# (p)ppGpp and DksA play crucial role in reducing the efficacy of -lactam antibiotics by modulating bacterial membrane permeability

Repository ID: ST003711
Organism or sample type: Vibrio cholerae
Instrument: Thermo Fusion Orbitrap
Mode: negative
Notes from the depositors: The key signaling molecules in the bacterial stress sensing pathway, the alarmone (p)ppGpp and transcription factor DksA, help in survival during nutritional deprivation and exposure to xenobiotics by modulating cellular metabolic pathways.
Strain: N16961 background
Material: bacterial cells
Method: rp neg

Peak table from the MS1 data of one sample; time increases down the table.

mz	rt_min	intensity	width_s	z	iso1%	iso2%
325.0890	2.24	8.0e3	11	-	-	-
352.9192	2.24	7.5e3	7	-	-	-
291.9665	2.24	7.4e3	7	-	-	-
159.8867	2.24	4.1e3	23	-	-	-
620.0539	2.24	4.0e3	50	-	-	-
168.8869	2.24	3.6e3	14	-	-	-
195.8552	2.24	3.3e3	12	-	-	-
267.8984	2.24	2.8e3	7	-	-	-
126.0559	2.26	7.9e3	12	-	-	-
226.0156	2.26	7.7e3	12	-	-	-
604.0703	2.26	4.6e3	34	-	-	-
146.9232	2.29	3.1e4	19	-	-	-
134.8647	2.29	2.3e4	124	-	-	-
205.9359	2.29	1.9e4	172	-	-	-
346.0560	2.29	1.4e4	21	-	-	-
127.8701	2.29	1.4e4	12	-	-	-
88.9879	2.29	1.2e4	112	-	-	-
186.8976	2.29	7.3e3	32	-	-	-
143.8650	2.29	5.4e3	39	-	-	-
234.8558	2.29	5.0e3	9	-	-	-
228.9047	2.29	4.4e3	30	-	-	-
173.1182	2.29	3.7e3	57	-	-	-
223.9021	2.29	3.7e3	14	-	-	-
248.8871	2.29	3.4e3	11	-	-	-
267.8481	2.32	3.1e4	101	-	-	-
257.9137	2.32	3.0e4	170	-	-	-
72.9929	2.32	2.3e4	175	-	-	-
209.8338	2.32	1.8e4	12	-	-	-
342.0962	2.32	1.3e4	11	-	-	-
236.9266	2.32	1.2e4	173	-	-	-
242.8876	2.32	9.2e3	101	-	-	-
424.8183	2.32	8.6e3	96	-	-	-
343.8673	2.32	5.8e3	9	-	-	-
159.8937	2.32	5.0e3	37	-	-	-
155.0713	2.32	4.7e3	30	-	-	-
213.8732	2.32	4.2e3	9	-	-	-
263.8557	2.32	3.9e3	27	-	-	-
608.0802	2.32	3.9e3	28	-	-	-
263.9556	2.32	3.7e3	9	-	-	-
172.9578	2.32	2.9e3	11	-	-	-
343.9063	2.32	2.9e3	9	-	-	-
276.9885	2.32	2.8e3	27	-	-	-
125.8730	2.35	2.0e4	12	-	-	-
275.9187	2.35	1.1e4	19	-	-	-
198.9364	2.35	1.1e4	158	-	-	-
218.0670	2.35	9.5e3	12	-	-	-
219.9313	2.35	8.1e3	89	-	-	-
443.8656	2.35	7.2e3	11	-	-	-
391.8880	2.35	6.1e3	11	-	-	-
307.8959	2.35	5.5e3	9	-	-	-
156.8947	2.35	4.5e3	25	-	-	-
443.8311	2.35	4.3e3	7	-	-	-
155.0097	2.35	3.4e3	41	-	-	-
257.9191	2.35	2.9e3	9	-	-	-
186.9295	2.35	2.8e3	16	-	-	-
420.8413	2.38	1.4e4	14	-	-	-
168.9489	2.38	5.1e3	9	-	-	-
278.8535	2.38	4.4e3	12	-	-	-
246.9653	2.38	4.2e3	30	-	-	-
367.9064	2.38	3.7e3	12	-	-	-
228.9635	2.38	2.8e3	14	-	-	-
292.8700	2.38	2.8e3	7	-	-	-
324.9891	2.41	1.5e4	11	-	-	-
370.9946	2.41	9.6e3	9	-	-	-
325.9971	2.41	6.9e3	7	-	-	-
392.9768	2.41	5.5e3	9	-	-	-
238.0253	2.41	5.3e3	11	-	-	-
306.9193	2.41	3.4e3	9	-	-	-
403.9040	2.44	2.3e4	14	-	-	-
91.0141	2.44	1.6e4	32	-	-	-
437.9674	2.44	1.6e4	14	-	-	-
316.0417	2.44	1.0e4	11	-	-	-
409.0138	2.44	8.3e3	9	-	-	-
407.8981	2.44	6.3e3	12	-	-	-
427.9386	2.44	5.7e3	12	-	-	-
149.0243	2.44	5.6e3	115	-	-	-
243.0155	2.44	5.6e3	11	-	-	-
424.1362	2.44	5.4e3	7	-	-	-
90.7736	2.44	4.0e3	14	-	-	-
412.9750	2.44	3.9e3	12	-	-	-
265.0442	2.44	2.8e3	9	-	-	-
359.0315	2.47	2.5e4	14	-	-	-
342.9872	2.47	2.4e4	14	-	-	-
319.0784	2.47	2.3e4	12	-	-	-
360.9983	2.47	2.2e4	12	-	-	-
244.0595	2.47	1.6e4	11	-	-	-
307.0554	2.47	1.5e4	9	-	-	-
110.0246	2.47	1.5e4	12	-	-	-
341.0300	2.47	1.4e4	12	-	-	-
369.0084	2.47	1.2e4	14	-	-	-
290.0651	2.47	1.2e4	12	-	-	-
333.0319	2.47	1.2e4	12	-	-	-
540.0436	2.47	1.1e4	9	-	-	-
344.9875	2.47	8.7e3	11	-	-	-
331.0366	2.47	8.5e3	12	-	-	-
379.9531	2.47	8.3e3	11	-	-	-
333.0942	2.47	8.2e3	11	-	-	-
608.0310	2.47	6.3e3	9	-	-	-
140.0351	2.47	5.7e3	14	-	-	-
371.0055	2.47	4.8e3	9	-	-	-
505.9547	2.47	3.4e3	7	-	-	-
280.0361	2.47	3.3e3	9	-	-	-
377.9561	2.50	2.8e4	14	-	-	-
455.9724	2.50	2.6e4	14	-	-	-
200.0564	2.50	2.0e4	12	-	-	-
341.0392	2.50	1.9e4	12	-	-	-
275.0100	2.50	1.9e4	9	-	-	-
328.0400	2.50	1.4e4	11	-	-	-
301.0210	2.50	1.3e4	12	-	-	-
404.9751	2.50	1.2e4	14	-	-	-
396.0275	2.50	1.2e4	12	-	-	-
383.9905	2.50	1.1e4	12	-	-	-
473.0739	2.50	9.0e3	7	-	-	-
390.9930	2.50	6.5e3	7	-	-	-
385.9896	2.50	6.0e3	12	-	-	-
347.0265	2.50	5.9e3	11	-	-	-
321.0156	2.50	5.7e3	7	-	-	-
395.0112	2.50	4.8e3	11	-	-	-
533.1739	2.50	4.6e3	16	-	-	-
332.9584	2.50	3.8e3	11	-	-	-
365.9320	2.50	3.7e3	7	-	-	-
447.9405	2.50	2.5e3	11	-	-	-
117.0191	2.53	3.5e4	18	-	-	-
369.9243	2.53	2.8e4	14	-	-	-
477.9543	2.53	1.3e4	14	-	-	-
90.9955	2.53	1.2e4	27	-	-	-
146.9613	2.53	1.2e4	46	-	-	-
410.9747	2.53	1.0e4	12	-	-	-
327.0237	2.53	9.8e3	11	-	-	-
472.9625	2.53	8.5e3	11	-	-	-
487.1319	2.53	8.3e3	7	-	-	-
152.0352	2.53	7.4e3	14	-	-	-
162.8933	2.53	5.8e3	41	-	-	-
445.9435	2.53	5.8e3	12	-	-	-
523.9598	2.53	4.1e3	12	-	-	-
451.9780	2.53	3.1e3	12	-	-	-
405.9011	2.56	2.1e4	14	-	-	-
394.9464	2.56	5.4e3	11	-	-	-
447.0248	2.56	4.6e3	11	-	-	-
118.9324	2.56	4.0e3	21	-	-	-
247.9237	2.56	2.9e3	11	-	-	-
90.9928	2.59	1.5e4	34	-	-	-
336.0605	2.59	9.9e3	14	-	-	-
127.0399	2.59	9.8e3	28	-	-	-
190.0179	2.59	5.8e3	11	-	-	-
141.0191	2.59	3.8e3	12	-	-	-
186.9340	2.59	3.3e3	42	-	-	-
183.9131	2.59	3.1e3	12	-	-	-
240.9289	2.59	3.1e3	23	-	-	-
288.1204	2.62	7.3e3	11	-	-	-
223.9629	2.62	5.2e3	140	-	-	-
171.0298	2.62	5.0e3	16	-	-	-
402.9951	2.62	3.4e3	35	-	-	-
192.9288	2.65	3.3e4	44	-	-	-
136.8630	2.65	1.1e4	42	-	-	-
232.8587	2.65	7.1e3	30	-	-	-
375.8437	2.65	6.4e3	53	-	-	-
180.0526	2.65	6.4e3	9	-	-	-
263.0709	2.65	4.1e3	9	-	-	-
330.8994	2.65	4.1e3	16	-	-	-
201.1132	2.65	3.3e3	16	-	-	-
269.9066	2.65	3.0e3	16	-	-	-
556.8162	2.65	3.0e3	9	-	-	-
195.8552	2.65	2.5e3	9	-	-	-
134.8660	2.68	1.7e4	124	-	-	-
91.2348	2.68	6.1e3	32	-	-	-
90.7729	2.68	5.8e3	64	-	-	-
168.9489	2.68	5.1e3	48	-	-	-
234.8558	2.68	4.8e3	21	-	-	-
182.9193	2.68	4.4e3	11	-	-	-
173.1182	2.68	4.3e3	65	-	-	-
220.8451	2.68	3.9e3	12	-	-	-
118.9323	2.68	3.1e3	28	-	-	-
105.9357	2.68	2.9e3	16	-	-	-
252.9970	2.68	2.6e3	21	-	-	-
146.9232	2.71	2.4e4	11	-	-	-
217.1194	2.71	1.0e4	9	-	-	-
164.9474	2.71	9.1e3	92	-	-	-
233.9469	2.71	3.7e3	23	-	-	-
257.9191	2.71	3.6e3	55	-	-	-
304.9146	2.71	3.5e3	16	-	-	-
278.8534	2.71	3.5e3	25	-	-	-
179.0349	2.71	3.2e3	35	-	-	-
321.0154	2.74	2.6e4	9	-	-	-
276.0177	2.74	2.2e4	9	-	-	-
91.0141	2.74	1.5e4	11	-	-	-
342.9973	2.74	1.3e4	9	-	-	-
278.0182	2.74	1.0e4	9	-	-	-
195.9679	2.74	7.5e3	87	-	-	-
114.9897	2.74	6.3e3	28	-	-	-
148.9496	2.74	6.3e3	96	-	-	-
456.9903	2.74	5.6e3	7	-	-	-
324.9924	2.74	5.4e3	7	-	-	-
88.0120	2.74	4.8e3	87	-	-	-
292.0003	2.74	4.4e3	7	-	-	-
324.9427	2.74	4.4e3	81	-	-	-
209.0043	2.74	4.4e3	37	-	-	-
344.0052	2.74	3.8e3	9	-	-	-
291.8837	2.74	3.5e3	46	-	-	-
377.0054	2.74	3.3e3	11	-	-	-
136.8928	2.74	3.3e3	23	-	-	-
158.0457	2.74	3.1e3	16	-	-	-
604.0702	2.74	3.0e3	30	-	-	-
289.9368	2.74	2.6e3	21	-	-	-
276.9885	2.74	2.5e3	14	-	-	-
117.9285	2.77	3.5e4	21	-	-	-
389.0029	2.77	1.5e4	9	-	-	-
162.9398	2.77	4.0e3	18	-	-	-
186.9295	2.77	3.9e3	27	-	-	-
182.9546	2.77	3.8e3	37	-	-	-
161.8756	2.77	3.3e3	23	-	-	-
147.9390	2.77	3.1e3	9	-	-	-
162.9334	2.77	2.9e3	32	-	-	-
134.0471	2.80	3.6e4	85	-	-	-
112.9991	2.80	1.6e4	127	-	-	-
200.0565	2.80	1.5e4	16	-	-	-
452.9231	2.80	6.9e3	12	-	-	-
211.9145	2.80	4.6e3	69	-	-	-
245.1145	2.80	4.4e3	9	-	-	-
595.6638	2.80	3.5e3	12	-	-	-
410.8125	2.80	3.2e3	12	-	-	-
210.9497	2.83	9.3e3	229	-	-	-
325.9013	2.83	7.5e3	73	-	-	-
141.0556	2.83	4.6e3	99	-	-	-
209.9269	2.83	3.4e3	46	-	-	-
94.9249	2.83	3.4e3	28	-	-	-
369.8439	2.83	3.3e3	16	-	-	-
297.8617	2.83	2.9e3	14	-	-	-
613.1397	2.86	1.4e4	23	-	-	-
297.0858	2.86	9.0e3	7	-	-	-
664.0568	2.86	7.0e3	21	-	-	-
135.0303	2.86	4.3e3	35	-	-	-
266.8510	2.86	3.9e3	9	-	-	-
334.8803	2.86	3.8e3	46	-	-	-
247.9237	2.86	3.7e3	16	-	-	-
154.9281	2.86	3.2e3	41	-	-	-
126.0195	2.86	2.5e3	16	-	-	-
174.0229	2.88	2.2e4	11	-	-	-
90.9928	2.88	1.6e4	12	-	-	-
242.0106	2.88	1.4e4	12	-	-	-
146.9613	2.88	1.2e4	30	-	-	-
488.8288	2.88	7.2e3	23	-	-	-
259.0009	2.88	6.2e3	14	-	-	-
239.0675	2.88	6.2e3	12	-	-	-
324.8810	2.88	5.7e3	71	-	-	-
391.8880	2.88	4.1e3	55	-	-	-
136.8944	2.88	4.0e3	14	-	-	-
190.8883	2.88	3.8e3	28	-	-	-
362.9411	2.88	3.5e3	28	-	-	-
237.8977	2.88	2.0e3	27	-	-	-
245.8949	2.91	1.1e4	57	-	-	-
325.0655	2.91	7.7e3	12	-	-	-
199.8868	2.91	5.5e3	81	-	-	-
343.8674	2.91	5.0e3	76	-	-	-
222.8299	2.91	4.8e3	76	-	-	-
182.9193	2.91	4.6e3	58	-	-	-
214.8926	2.91	3.8e3	53	-	-	-
264.9346	2.91	3.7e3	25	-	-	-
462.8785	2.91	3.6e3	9	-	-	-
104.9278	2.91	2.9e3	11	-	-	-
212.8846	2.91	2.8e3	11	-	-	-
150.9828	2.94	1.6e4	65	-	-	-
91.0139	2.94	1.5e4	23	-	-	-
279.0600	2.94	1.2e4	14	-	-	-
289.1043	2.94	9.2e3	14	-	-	-
224.9088	2.94	7.4e3	65	-	-	-
322.0528	2.94	6.3e3	16	-	-	-
186.8976	2.94	6.2e3	28	-	-	-
267.0480	2.94	5.5e3	12	-	-	-
357.8730	2.94	4.9e3	67	-	-	-
124.0402	2.94	4.8e3	126	-	-	-
263.8558	2.94	4.6e3	9	-	-	-
262.9119	2.94	4.2e3	80	-	-	-
185.1183	2.94	3.7e3	16	-	-	-
165.8943	2.94	3.1e3	16	-	-	-
159.8600	2.94	3.0e3	12	-	-	-
201.0380	2.97	2.7e4	9	-	-	-
161.0454	2.97	2.2e4	12	-	-	-
162.9823	2.97	1.7e4	11	-	-	-
218.0282	2.97	1.2e4	7	-	-	-
142.9961	2.97	1.1e4	147	-	-	-
209.9491	2.97	7.9e3	85	-	-	-
327.8593	2.97	6.3e3	83	-	-	-
342.0556	2.97	5.6e3	12	-	-	-
376.0664	2.97	5.4e3	16	-	-	-
350.0761	2.97	4.7e3	16	-	-	-
224.8270	2.97	4.6e3	64	-	-	-
177.0404	2.97	4.6e3	113	-	-	-
284.8384	2.97	4.1e3	11	-	-	-
252.9968	3.00	1.4e4	11	-	-	-
118.9924	3.00	8.1e3	9	-	-	-
253.8607	3.00	7.9e3	7	-	-	-
205.0354	3.00	5.5e3	12	-	-	-
114.9896	3.00	5.5e3	39	-	-	-
217.8840	3.00	4.7e3	9	-	-	-
347.0475	3.00	4.6e3	9	-	-	-
313.0536	3.00	4.3e3	9	-	-	-
217.8502	3.00	3.7e3	14	-	-	-
106.9435	3.00	3.0e3	27	-	-	-
243.8995	3.03	2.5e4	64	-	-	-
146.9232	3.03	2.2e4	67	-	-	-
261.8925	3.03	1.3e4	9	-	-	-
215.8869	3.03	1.2e4	11	-	-	-
281.9502	3.03	1.0e4	11	-	-	-
235.9446	3.03	8.4e3	7	-	-	-
263.8896	3.03	6.6e3	7	-	-	-
251.8637	3.03	6.0e3	7	-	-	-
309.8797	3.03	4.0e3	12	-	-	-
511.8529	3.03	3.5e3	9	-	-	-
303.8962	3.03	3.4e3	27	-	-	-
633.1270	3.06	2.5e4	23	1	30	-
246.0621	3.06	9.3e3	14	-	-	-
162.0421	3.06	6.9e3	7	-	-	-
365.8889	3.06	5.1e3	23	-	-	-
365.8494	3.06	3.7e3	39	-	-	-
152.9253	3.06	3.1e3	16	-	-	-
147.9411	3.06	3.0e3	18	-	-	-
165.8438	3.06	2.8e3	18	-	-	-
655.1090	3.09	9.3e3	23	-	-	-
76.0119	3.09	6.1e3	138	-	-	-
228.0514	3.09	4.3e3	7	-	-	-
250.9211	3.09	4.2e3	42	-	-	-
456.8789	3.09	3.5e3	14	-	-	-
414.7895	3.09	3.4e3	46	-	-	-
322.8869	3.09	2.7e3	19	-	-	-
119.9468	3.12	3.4e4	19	-	-	-
303.9137	3.12	3.3e4	172	-	-	-
117.9285	3.12	3.2e4	25	-	-	-
286.9084	3.12	5.0e3	67	-	-	-
234.8558	3.12	4.6e3	46	-	-	-
363.8930	3.12	3.4e3	37	-	-	-
269.2124	3.12	2.7e3	30	-	-	-
82.9717	3.15	3.4e4	16	-	-	-
282.8413	3.15	5.7e3	78	-	-	-
443.8311	3.15	5.3e3	71	-	-	-
192.9589	3.15	3.2e3	55	-	-	-
366.8699	3.15	2.8e3	12	-	-	-
437.8313	3.15	2.8e3	7	-	-	-
117.0191	3.18	3.3e4	16	-	-	-
90.9930	3.18	2.3e4	14	-	-	-
218.0493	3.18	1.4e4	11	-	-	-
238.9317	3.18	1.0e4	55	-	-	-
439.8887	3.18	9.1e3	65	-	-	-
218.0670	3.18	7.4e3	11	-	-	-
311.0999	3.18	7.2e3	12	-	-	-
203.8444	3.18	6.7e3	67	-	-	-
232.9148	3.18	5.1e3	80	-	-	-
201.8020	3.18	4.5e3	62	-	-	-
174.0020	3.18	3.6e3	32	-	-	-
410.8124	3.18	3.4e3	14	-	-	-
420.8689	3.18	3.1e3	27	-	-	-
479.8687	3.18	2.8e3	19	-	-	-
302.8990	3.21	6.1e3	101	-	-	-
186.9294	3.21	4.8e3	16	-	-	-
233.9469	3.21	4.4e3	44	-	-	-
188.8614	3.21	4.0e3	28	-	-	-
296.9477	3.21	3.8e3	18	-	-	-
182.9000	3.21	3.7e3	51	-	-	-
159.9862	3.21	3.1e3	21	-	-	-
209.8338	3.24	2.0e4	76	-	-	-
199.8050	3.24	1.9e4	76	-	-	-
337.0445	3.24	1.5e4	12	-	-	-
213.1245	3.24	4.3e3	7	-	-	-
231.9436	3.24	4.1e3	78	-	-	-
95.0249	3.24	4.1e3	18	-	-	-
160.8436	3.24	3.9e3	46	-	-	-
323.9095	3.24	3.8e3	11	-	-	-
135.0504	3.24	3.8e3	23	-	-	-
94.9947	3.24	3.2e3	12	-	-	-
129.8671	3.24	2.6e3	12	-	-	-
192.9288	3.27	3.2e4	30	-	-	-
146.9315	3.27	4.7e3	81	-	-	-
220.8452	3.27	4.5e3	58	-	-	-
240.9288	3.27	4.3e3	28	-	-	-
136.8933	3.27	3.7e3	12	-	-	-
269.9066	3.27	3.3e3	30	-	-	-
118.9326	3.27	2.5e3	14	-	-	-
287.9056	3.27	2.3e3	11	-	-	-
219.8627	3.30	1.0e4	80	-	-	-
161.8497	3.30	8.9e3	78	-	-	-
306.9194	3.30	7.6e3	46	-	-	-
144.9432	3.30	7.2e3	170	-	-	-
462.8788	3.30	6.0e3	35	-	-	-
146.9340	3.30	5.8e3	41	-	-	-
114.0195	3.30	5.0e3	170	-	-	-
396.8913	3.30	4.9e3	62	-	-	-
387.8757	3.30	3.9e3	48	-	-	-
195.8108	3.33	2.8e4	76	-	-	-
159.8786	3.33	7.6e3	74	-	-	-
388.8914	3.33	7.1e3	78	-	-	-
403.8787	3.33	5.7e3	92	-	-	-
125.0355	3.33	5.6e3	12	-	-	-
456.8788	3.33	3.7e3	34	-	-	-
402.9951	3.33	3.4e3	27	-	-	-
160.8926	3.33	3.3e3	34	-	-	-
309.8797	3.33	3.2e3	14	-	-	-
304.8695	3.33	3.1e3	16	-	-	-
216.9372	3.33	3.1e3	21	-	-	-
156.8947	3.33	3.0e3	12	-	-	-
136.8630	3.36	1.3e4	35	-	-	-
